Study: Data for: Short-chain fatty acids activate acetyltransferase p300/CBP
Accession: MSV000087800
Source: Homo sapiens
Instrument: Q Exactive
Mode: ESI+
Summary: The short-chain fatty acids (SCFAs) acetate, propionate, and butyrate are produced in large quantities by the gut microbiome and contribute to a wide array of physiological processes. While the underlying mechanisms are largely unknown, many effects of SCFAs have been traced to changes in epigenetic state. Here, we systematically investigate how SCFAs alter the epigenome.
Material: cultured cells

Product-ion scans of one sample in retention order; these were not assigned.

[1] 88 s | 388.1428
strong (>30%): 112.022 275.948
medium (5-30%): 276.951 277.943

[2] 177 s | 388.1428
strong (>30%): 112.022
medium (5-30%): 113.026 276.956 278.957
weak (<5%): 96.045

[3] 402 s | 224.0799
strong (>30%): 224.080
medium (5-30%): 111.014 113.010 222.024
weak (<5%): 51.063 67.030 112.018 147.843 153.945 182.913 202.976

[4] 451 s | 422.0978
strong (>30%): 219.058 311.084
medium (5-30%): 112.022 145.076 201.047 220.044 220.061 283.089 284.092 312.087 376.092 422.098

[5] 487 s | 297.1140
strong (>30%): 297.114
weak (<5%): 128.050 146.061 158.053 211.058 225.074 271.079

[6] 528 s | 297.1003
strong (>30%): 297.100
medium (5-30%): 157.050 158.053 211.058 225.074 270.102 271.079 271.111 272.119
weak (<5%): 66.010 128.050 133.066 159.055 202.031 221.118

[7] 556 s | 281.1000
strong (>30%): 279.094
medium (5-30%): 219.058 281.100

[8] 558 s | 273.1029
strong (>30%): 273.103
weak (<5%): 245.108

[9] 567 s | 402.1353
strong (>30%): 402.136
weak (<5%): 128.050 146.061 202.217 374.128 384.151 386.130 400.144 400.168

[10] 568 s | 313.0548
strong (>30%): 313.055
medium (5-30%): 253.018 273.103
weak (<5%): 59.062 219.058 235.008 254.022 255.015 297.114

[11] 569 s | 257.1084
strong (>30%): 186.067 257.108
medium (5-30%): 187.070

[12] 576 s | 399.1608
strong (>30%): 399.161
weak (<5%): 118.123 119.126 134.879 198.793 270.103 287.903 313.805 317.072 341.799

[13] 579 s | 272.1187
strong (>30%): 272.119
weak (<5%): 271.123

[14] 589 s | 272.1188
strong (>30%): 272.119
weak (<5%): 272.149

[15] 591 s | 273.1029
strong (>30%): 272.119 273.103
medium (5-30%): 273.122

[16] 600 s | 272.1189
strong (>30%): 272.119
weak (<5%): 272.149

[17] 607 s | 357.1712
strong (>30%): 273.103 287.130 355.125 357.171
medium (5-30%): 219.058 220.061 270.103 271.110 274.106 288.133 289.098 339.161

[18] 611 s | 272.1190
strong (>30%): 272.119

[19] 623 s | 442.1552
strong (>30%): 400.145
medium (5-30%): 401.148 442.155

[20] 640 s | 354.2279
strong (>30%): 85.029 221.118
medium (5-30%): 175.112 203.107 222.121 277.180
weak (<5%): 86.033

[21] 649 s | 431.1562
strong (>30%): 431.157
medium (5-30%): 219.058
weak (<5%): 92.048 133.066 145.077 201.047 220.061 285.114 288.113 353.110 371.121

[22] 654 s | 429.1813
strong (>30%): 289.098 359.139
medium (5-30%): 290.101 360.143
weak (<5%): 133.065

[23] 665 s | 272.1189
strong (>30%): 272.119
weak (<5%): 68.029

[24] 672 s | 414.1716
strong (>30%): 270.103 271.111 414.172
medium (5-30%): 145.076 272.116 287.130
weak (<5%): 247.123
